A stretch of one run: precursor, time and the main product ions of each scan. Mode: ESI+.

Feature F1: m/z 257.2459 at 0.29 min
# Peak m/z;I
156.079;999
215.096;695
240.041;695
241.937;682
156.114;670
157.103;658
220.979;658
222.010;658
235.023;646
120.914;634
158.034;634
195.036;634
232.054;634
123.020;622
169.048;622
237.074;622
213.064;609
220.042;609

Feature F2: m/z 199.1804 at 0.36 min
# Peak m/z;I
199.180;999
180.087;230
155.025;220
145.049;192
146.011;192
142.049;189
98.102;179
112.111;175
134.007;172
113.008;168
156.024;161
181.015;161
136.969;155
181.168;155
110.010;151
125.955;151
180.993;151
104.128;148

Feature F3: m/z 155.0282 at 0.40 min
# Peak m/z;I
92.857;999
136.076;863
137.130;779
110.072;745
111.976;745
125.986;745
101.927;694
94.046;677
113.057;677
138.991;626
153.090;626
110.971;610
115.961;610
138.094;491
138.944;102

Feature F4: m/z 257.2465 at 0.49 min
# Peak m/z;I
257.249;999
155.007;326
157.085;293
195.217;277
255.062;277
243.127;266
103.073;261
255.264;261
175.046;239
240.219;239
216.971;228
153.193;217
255.155;206
198.955;201
205.167;201
241.086;201
162.971;195
240.148;195

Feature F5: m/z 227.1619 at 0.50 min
# Peak m/z;I
149.129;999
96.103;687
101.953;687
107.084;687
140.976;649
147.052;649
110.957;637
149.059;612
169.120;587
178.124;575
117.083;562
120.083;562
163.100;562
166.080;562
186.948;562
199.048;562
200.987;549
209.111;549

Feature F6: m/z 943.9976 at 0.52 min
# Peak m/z;I
943.993;999
426.938;519
198.899;509
638.418;471
755.923;424
228.121;386
710.522;368
777.107;368
665.942;358
719.510;358
199.927;349
856.902;349
120.084;320
219.125;320
540.840;320
701.818;320
707.057;302
764.879;283

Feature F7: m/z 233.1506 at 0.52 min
# Peak m/z;I
156.074;999
135.115;930
191.977;844
149.137;827
186.981;827
199.998;810
205.033;775
231.091;775
144.998;723
215.134;706
146.016;689
210.986;672
181.082;655
86.985;620
217.113;586
175.963;568
216.160;568
211.984;551

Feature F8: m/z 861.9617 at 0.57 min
# Peak m/z;I
660.678;999
486.161;924
319.247;848
431.188;848
279.143;811
859.332;811
753.019;792
736.937;735
760.289;641
285.036;622
575.959;622
759.851;622
823.514;622
610.245;547
690.041;547
802.176;528
758.216;471
752.916;453

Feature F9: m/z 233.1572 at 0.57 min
# Peak m/z;I
195.064;999
231.164;981
199.146;964
82.903;910
193.117;875
161.959;856
174.052;803
218.110;785
194.125;767
193.995;750
172.060;696
217.110;696
146.969;678
217.044;642
190.960;625
158.119;607
160.985;589
191.974;571

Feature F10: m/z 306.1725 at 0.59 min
# Peak m/z;I
128.081;999
196.889;908
127.119;802
267.100;802
291.252;742
180.026;726
273.134;696
186.929;666
129.072;651
114.062;605
175.067;590
262.898;590
199.168;575
270.176;575
270.140;560
123.040;545
172.133;545
129.047;514

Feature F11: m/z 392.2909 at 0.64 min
# Peak m/z;I
149.023;999
150.028;487
238.993;446
249.077;429
352.205;363
269.062;355
205.097;339
279.167;339
295.198;330
237.056;314
168.032;289
177.050;281
227.193;264
372.201;256
167.035;248
227.977;248
214.020;231
262.937;206

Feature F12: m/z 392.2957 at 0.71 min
# Peak m/z;I
149.023;999
167.033;788
291.146;486
150.023;477
390.209;458
266.112;431
279.156;422
351.029;394
251.047;348
189.038;339
278.034;339
297.061;339
305.120;339
121.021;312
257.895;293
308.302;293
116.071;266
274.993;229

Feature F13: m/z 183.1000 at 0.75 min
# Peak m/z;I
141.957;999
183.098;902
97.971;313
101.061;207
112.026;166
116.949;163
125.063;157
104.001;150
111.976;147
142.961;144
181.082;144
140.968;141
172.175;138
139.109;135
145.919;135
139.981;132
159.968;132
136.076;128

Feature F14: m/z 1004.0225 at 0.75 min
# Peak m/z;I
943.998;999
472.325;413
574.943;405
861.399;370
410.145;327
638.836;319
607.888;310
879.011;293
945.011;293
431.730;250
627.878;224
758.387;224
302.007;215
807.551;207
913.012;198
815.329;164
813.807;155
586.934;112

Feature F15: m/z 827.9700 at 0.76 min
# Peak m/z;I
825.966;999
294.784;505
826.070;473
399.924;442
203.043;431
349.231;431
721.513;431
806.974;431
589.275;421
406.172;379
453.851;379
546.966;379
572.816;368
694.435;358
643.997;347
675.994;347
384.101;326
498.770;326

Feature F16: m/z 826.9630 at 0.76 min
# Peak m/z;I
826.969;999
283.030;613
682.992;613
510.842;546
687.321;533
734.993;519
239.104;506
774.463;506
646.519;480
784.954;480
441.297;466
630.698;466
715.038;466
774.856;466
516.946;440
736.731;440
783.678;426
763.987;413

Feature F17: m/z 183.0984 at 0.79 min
# Peak m/z;I
141.958;999
183.098;764
181.077;294
97.965;246
163.999;167
100.934;156
139.078;139
153.016;136
139.963;133
114.954;130
169.960;130
181.096;130
126.951;127
134.946;127
159.969;127
170.017;122
113.964;116
167.102;116

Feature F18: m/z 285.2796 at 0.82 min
# Peak m/z;I
285.278;999
267.158;869
149.959;818
283.107;804
245.005;739
238.818;714
201.176;700
207.098;675
240.154;649
248.742;649
115.093;597
225.256;545
182.138;519
194.003;506
157.122;493
105.921;480
199.205;480
169.009;415

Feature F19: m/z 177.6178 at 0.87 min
# Peak m/z;I
158.116;999
116.988;586
113.962;517
159.016;505
157.999;448
160.105;436
143.099;425
112.902;413
143.991;413
161.053;344
115.942;321
143.945;321
117.933;184

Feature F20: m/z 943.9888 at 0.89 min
# Peak m/z;I
943.987;999
512.922;474
588.806;463
521.908;422
346.847;381
706.946;371
595.955;350
848.864;330
461.797;319
910.560;299
930.206;288
789.404;268
715.390;258
590.894;227
706.835;216
695.468;124
762.536;124

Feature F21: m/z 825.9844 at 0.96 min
# Peak m/z;I
224.928;999
802.204;965
738.931;913
241.940;862
340.898;827
612.706;793
469.920;776
341.928;723
690.302;723
337.899;707
561.932;689
559.920;672
678.060;655
256.918;638
360.881;638
822.002;638
241.903;620
272.855;620

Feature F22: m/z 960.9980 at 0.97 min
# Peak m/z;I
858.044;999
676.921;949
958.989;916
957.987;816
364.999;800
126.890;783
674.153;733
610.944;616
626.985;566
682.218;550
786.182;550
837.036;550
413.270;516
916.509;500
814.460;483
531.963;466
739.013;433
850.877;433

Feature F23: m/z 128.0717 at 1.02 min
# Peak m/z;I
102.649;999

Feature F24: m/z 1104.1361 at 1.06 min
# Peak m/z;I
183.100;999
1021.925;210
789.320;200
1026.364;171
1041.741;157
323.203;146
184.115;139
298.967;136
817.086;128
944.022;128
722.748;125
850.848;118
996.824;114
1045.890;107
896.377;103
1068.737;103
778.978;100
780.878;100

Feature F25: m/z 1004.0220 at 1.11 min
# Peak m/z;I
943.995;999
280.981;347
944.987;313
433.666;305
992.530;296
739.807;288
621.356;279
727.206;279
943.648;279
944.082;279
945.061;271
149.954;254
308.949;220
667.724;212
922.028;212
721.951;203
687.811;195
880.013;186

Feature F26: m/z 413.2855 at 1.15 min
# Peak m/z;I
382.977;999
409.467;898
173.084;847
209.073;813
141.961;796
411.350;779
137.067;745
333.029;728
411.221;694
252.003;677
373.238;643
393.221;626
112.957;593
233.219;576
266.859;576
176.968;508
182.009;508
322.917;457

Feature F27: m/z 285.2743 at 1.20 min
# Peak m/z;I
285.278;999
129.036;542
263.008;500
120.905;468
193.998;446
149.125;404
195.000;351
224.158;276
118.938;255

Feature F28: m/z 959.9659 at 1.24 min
# Peak m/z;I
957.997;999
727.882;492
959.979;476
355.135;429
733.849;414
415.262;382
837.755;343
450.989;328
787.638;328
489.924;304
749.888;281
822.852;273
564.941;250
649.188;250
853.775;226
805.979;219
826.956;219
921.986;211

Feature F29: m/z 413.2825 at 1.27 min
# Peak m/z;I
277.059;999
261.248;976
359.861;906
371.759;883
340.358;860
411.333;860
183.961;651
408.944;651

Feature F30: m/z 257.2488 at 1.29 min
# Peak m/z;I
257.247;999
241.114;384
202.120;351
223.209;344
197.109;324
209.045;324
239.153;318
255.246;311
237.230;298
244.000;298
195.918;291
240.895;278
182.993;271
114.089;265
215.873;251
207.176;245
201.181;238
200.090;232

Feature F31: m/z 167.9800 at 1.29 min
# Peak m/z;I
149.964;999
130.964;644
151.112;611
166.044;599
113.994;544
110.005;522
151.996;522
125.982;511
121.973;477
140.948;444
150.967;377
127.946;366

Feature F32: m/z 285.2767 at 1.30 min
# Peak m/z;I
285.280;999
239.147;532
177.055;356
246.187;286
143.099;280
251.107;280
149.131;275
225.107;275
283.171;275
269.261;263
212.001;251
224.868;251
266.921;245
193.994;240
265.071;240
158.959;216
224.099;199
243.217;199

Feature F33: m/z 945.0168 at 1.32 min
# Peak m/z;I
663.847;999
515.788;961
352.851;772
520.781;754
672.299;716
146.167;622
838.821;565
462.866;547
925.258;490
325.985;452
339.067;433
600.764;414
688.756;377
939.026;301
439.500;188
345.137;94

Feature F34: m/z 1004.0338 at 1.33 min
# Peak m/z;I
943.990;999
944.980;417
944.990;280
602.805;252
640.853;241
854.048;236
910.366;230
922.010;203
921.376;198
623.913;192
843.057;192
854.862;192
699.751;187
717.023;181
558.874;176
779.849;176
946.174;165
945.997;159

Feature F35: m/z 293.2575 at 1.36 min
# Peak m/z;I
160.133;999
256.994;456
254.870;385
107.046;370
142.124;362
250.952;362
161.136;307
291.221;299
275.266;283
115.944;275
237.187;275
291.102;267
262.775;259
140.978;252
249.979;244
275.200;228
216.232;220
164.157;204

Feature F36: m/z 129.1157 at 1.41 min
# Peak m/z;I
113.075;999
85.846;737

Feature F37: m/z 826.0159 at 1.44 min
# Peak m/z;I
288.943;999
760.332;879
762.891;859
200.054;819
446.432;799
784.897;719
615.358;679
625.326;679
555.970;599
820.820;539
822.811;539
823.028;520
739.936;380
823.702;300
702.902;260
224.247;200
654.813;200
136.125;120

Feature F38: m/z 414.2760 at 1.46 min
# Peak m/z;I
247.062;999
217.082;806
414.273;701
242.937;596
353.928;578
388.284;578
341.229;526
301.180;438
398.201;438
331.940;420
318.845;368
378.194;350
412.723;245
303.221;210
324.919;193
121.089;175
197.875;123

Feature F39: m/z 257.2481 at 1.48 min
# Peak m/z;I
257.245;999
237.028;457
109.103;409
215.198;409
179.001;390
255.123;361
197.101;228
214.976;67

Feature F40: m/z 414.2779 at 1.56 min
# Peak m/z;I
190.922;999
142.131;722
229.861;703
174.031;666
225.116;537
348.937;481
373.165;481
323.024;407
376.787;259
83.013;185
373.238;185
373.764;185

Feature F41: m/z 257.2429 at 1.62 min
# Peak m/z;I
239.156;999
98.965;465
159.137;406
135.022;396
199.059;396
195.901;287
254.118;188
137.012;49

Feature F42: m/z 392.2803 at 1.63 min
# Peak m/z;I
149.025;999
278.143;374
372.212;366
353.210;292
352.190;284
167.030;276
211.052;276
165.921;260
212.062;211
270.925;187
245.837;171

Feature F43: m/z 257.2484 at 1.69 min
# Peak m/z;I
257.248;999
153.129;478
193.004;330
134.089;260
241.182;234
219.016;229
239.153;229
153.159;223
255.135;191
78.093;181
150.909;170
213.017;159
248.164;149
185.912;128
237.733;112
239.174;106
238.049;96
103.103;85

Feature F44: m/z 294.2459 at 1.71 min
# Peak m/z;I
160.133;999
257.911;504
270.231;495
130.123;485
275.243;458
233.040;439
132.067;430
118.067;392
292.217;392
277.171;383
254.864;373
140.044;345
209.943;345
249.109;318
206.031;299
158.951;290
126.953;271

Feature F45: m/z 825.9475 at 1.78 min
# Peak m/z;I
339.900;999
247.884;781
469.936;517
703.970;517
245.889;505
245.164;471
266.879;459
599.897;459
135.972;448
157.912;448
295.146;425
502.961;425
652.331;414
256.962;402
545.972;402
543.972;391
183.910;379
451.269;367

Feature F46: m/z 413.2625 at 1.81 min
# Peak m/z;I
413.264;999
334.371;325
285.096;267
411.350;256
289.082;244
291.798;244
350.247;238
374.200;215
379.058;215
295.181;209
325.156;209
231.088;174
252.876;174
394.173;110
371.191;52

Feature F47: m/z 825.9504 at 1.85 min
# Peak m/z;I
272.316;999
442.309;742
634.828;742
680.700;728
317.093;714
397.980;685
295.269;628
550.826;571
752.080;571
641.937;542
650.162;542
697.790;528
726.262;485
181.229;471
823.018;471
693.978;457
769.966;457
635.143;428

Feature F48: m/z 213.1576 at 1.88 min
# Peak m/z;I
213.157;999
126.987;536
153.102;381
158.089;330
125.986;319
195.100;288
141.014;113

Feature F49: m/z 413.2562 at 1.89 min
# Peak m/z;I
413.260;999
118.937;419
323.222;403
110.072;379
187.920;370
411.391;250
249.976;242
365.984;234
83.900;218
411.217;193
399.350;185
297.136;137
325.034;121
302.695;40

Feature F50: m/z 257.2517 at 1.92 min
# Peak m/z;I
257.251;999
167.071;517
93.909;508
146.124;500
255.154;491
165.094;473
168.851;464
165.004;412
189.128;403
191.156;403
239.149;403
101.997;368
111.078;359
231.902;359
190.980;350
195.103;333
131.106;324
186.929;307

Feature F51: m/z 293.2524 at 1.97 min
# Peak m/z;I
160.134;999
140.045;920
139.037;728
83.091;447
251.199;438
269.039;420
158.119;403
174.996;403
251.975;342
123.040;333
176.843;333
142.068;324
291.093;324
291.190;280
277.944;254
259.133;245
150.911;237
273.213;175

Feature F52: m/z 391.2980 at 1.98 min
# Peak m/z;I
149.023;999
311.164;391
352.194;236
167.046;228
167.041;204
168.032;200
351.260;179
150.030;167
201.970;159
333.153;139
370.264;130
371.234;114
151.097;110
279.152;102
225.223;73
303.087;69
273.036;61
350.765;20

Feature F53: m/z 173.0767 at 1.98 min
# Peak m/z;I
133.928;999
156.104;999
158.002;919
158.114;680

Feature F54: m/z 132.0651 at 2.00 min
# Peak m/z;I
130.156;999
124.030;537
102.013;505
114.104;505
130.173;494
91.056;473
113.959;398
115.861;354
117.042;97

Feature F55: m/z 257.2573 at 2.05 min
# Peak m/z;I
218.948;999
248.794;999
193.134;929
214.128;859
219.210;859
241.142;841
139.036;789
240.006;789
193.114;771
182.907;754
240.055;754
255.716;754
160.957;736
111.853;719
92.968;701
239.131;701
117.091;666
217.986;666

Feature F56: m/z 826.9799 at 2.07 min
# Peak m/z;I
826.971;999
374.723;576
824.017;576
323.969;525
195.100;500
581.936;487
729.951;487
693.936;448
736.839;448
619.859;410
694.938;397
487.909;384
447.926;346
737.276;295
562.149;256
733.622;243
734.135;218
748.134;218

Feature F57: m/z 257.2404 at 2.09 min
# Peak m/z;I
208.139;999
167.030;949
223.138;868
140.915;803
255.270;803
107.077;786
197.148;769
181.055;753
199.775;720
149.134;622
148.923;606
215.017;606
217.995;606
153.127;590
182.921;590
219.007;557
221.153;475
187.171;98

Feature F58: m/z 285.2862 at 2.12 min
# Peak m/z;I
201.018;999
283.291;828
118.998;812
163.146;812
234.970;812
229.219;749
254.042;718
140.983;640
176.119;640
252.127;609
225.113;578
209.191;468
178.959;453
200.984;375
165.035;343

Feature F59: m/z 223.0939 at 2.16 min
# Peak m/z;I
223.093;999
159.966;400
161.951;266
179.052;257
161.008;243
221.120;239
100.884;220
183.012;203
97.973;189
141.958;189
172.956;189
141.125;180
130.948;162
112.951;158
171.082;158
198.963;158
137.058;153
175.017;153

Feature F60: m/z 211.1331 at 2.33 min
# Peak m/z;I
120.077;999
178.118;980
195.120;980
167.068;962
170.133;833
192.021;833
166.092;814
190.079;814
128.061;740
180.041;740
155.066;684
170.973;666
131.003;574
209.085;555
169.078;314

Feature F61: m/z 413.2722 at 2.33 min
# Peak m/z;I
413.266;999
329.270;440
244.986;410
347.125;410
140.068;395
357.212;373
411.358;373
375.023;358
136.060;350
375.880;343
377.216;336
306.059;328
144.079;320
311.033;320
265.917;313
397.392;306
307.188;298
99.056;283

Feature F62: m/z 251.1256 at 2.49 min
# Peak m/z;I
251.127;999
164.062;229
182.033;184
249.074;170
205.121;166
135.075;146
233.077;146
128.981;132
160.985;128
123.121;125
147.013;35

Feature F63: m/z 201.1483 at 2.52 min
# Peak m/z;I
155.071;999
155.111;721
107.028;587
95.047;494
138.087;494
187.095;494
141.970;484
199.092;484
158.004;474
160.972;463
182.961;443
125.021;433
195.795;433
181.116;412
111.043;391
142.134;391
169.081;381
126.958;371

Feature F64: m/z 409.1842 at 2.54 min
# Peak m/z;I
409.185;999
286.870;400
407.181;300
362.179;281
208.878;275
392.145;275
156.953;262
268.229;262
406.938;237
371.199;225
387.215;219
288.081;212
368.944;212
209.185;206
367.165;200
265.116;194
407.143;187
375.845;181

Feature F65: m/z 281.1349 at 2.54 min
# Peak m/z;I
216.080;999
101.068;930
127.036;792
209.937;792
279.090;792
262.285;758
79.044;740
223.096;740
258.083;689
277.002;689
188.073;655
221.029;655
112.993;620
199.997;620
248.211;620
262.098;620
265.161;620
121.034;603

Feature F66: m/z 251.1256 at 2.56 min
# Peak m/z;I
251.124;999
209.036;106
190.941;91
186.135;89
249.234;87
212.030;81
146.054;79
193.090;79
230.220;77
112.877;76
226.851;72
249.071;72
148.996;69
155.140;67
227.094;66
121.949;64
130.998;64
169.117;59

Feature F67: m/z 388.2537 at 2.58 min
# Peak m/z;I
371.226;999
149.022;586
232.985;488
117.078;481
242.240;390
388.249;376
181.127;368
197.132;353
283.179;330
243.173;323
328.202;323
207.135;315
209.085;315
133.089;308
238.061;300
341.181;300
350.194;300
242.156;293

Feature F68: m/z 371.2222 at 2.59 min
# Peak m/z;I
371.226;999
333.752;586
210.907;576
368.237;576
328.205;543
361.679;543
260.056;456
298.176;456
310.031;434
352.092;434
182.079;413
133.083;391
213.019;391
290.006;380
313.206;369
369.227;348
305.075;337
324.904;337

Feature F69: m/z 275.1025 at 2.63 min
# Peak m/z;I
202.087;999
115.056;523
156.076;500
184.075;453
240.061;424
159.092;354
128.074;337
275.106;320
160.100;302
117.055;296
130.065;290
211.984;290
180.049;285
231.112;279
196.077;273
203.034;273
203.082;267
129.066;256

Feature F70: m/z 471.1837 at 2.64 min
# Peak m/z;I
469.162;999
269.728;930
243.093;844
391.141;810
437.962;810
295.068;776
402.127;776
281.132;741
380.089;741
244.056;724
110.097;706
223.039;706
301.212;706
468.238;689
259.040;672
230.109;654
269.133;654
431.022;637

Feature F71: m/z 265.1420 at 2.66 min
# Peak m/z;I
265.139;999
211.113;709
214.061;526
159.004;420
196.051;397
122.068;381
159.092;366
119.087;351
233.079;351
249.107;351
193.131;336
205.104;328
187.115;320
226.105;320
212.108;313
234.007;313
131.087;305
156.101;305

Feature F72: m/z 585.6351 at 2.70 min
# Peak m/z;I
585.636;999
366.018;562
584.126;492
181.047;460
261.084;453
582.617;453
545.142;437
418.102;421
305.249;398
584.010;398
480.220;382
263.150;375
423.839;351
519.863;351
571.207;343
138.038;336
323.160;336
460.109;336

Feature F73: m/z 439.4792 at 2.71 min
# Peak m/z;I
437.232;999
434.979;126
393.214;121
437.750;117
181.100;113
270.149;111
358.141;109
430.721;109
433.157;109
396.183;101
425.775;101
102.055;96
393.068;96
300.031;94
383.203;94
401.206;94
129.101;92
405.174;92

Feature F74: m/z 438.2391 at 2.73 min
# Peak m/z;I
438.239;999
131.927;464
394.075;373
216.929;366
116.073;359
253.088;345
122.881;338
334.156;331
250.077;316
404.397;310
134.999;303
278.057;303
304.762;288
355.247;288
282.143;274
211.058;267
247.062;267
325.931;267

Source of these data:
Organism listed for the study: Homo sapiens
Instrument: maXis
Preparation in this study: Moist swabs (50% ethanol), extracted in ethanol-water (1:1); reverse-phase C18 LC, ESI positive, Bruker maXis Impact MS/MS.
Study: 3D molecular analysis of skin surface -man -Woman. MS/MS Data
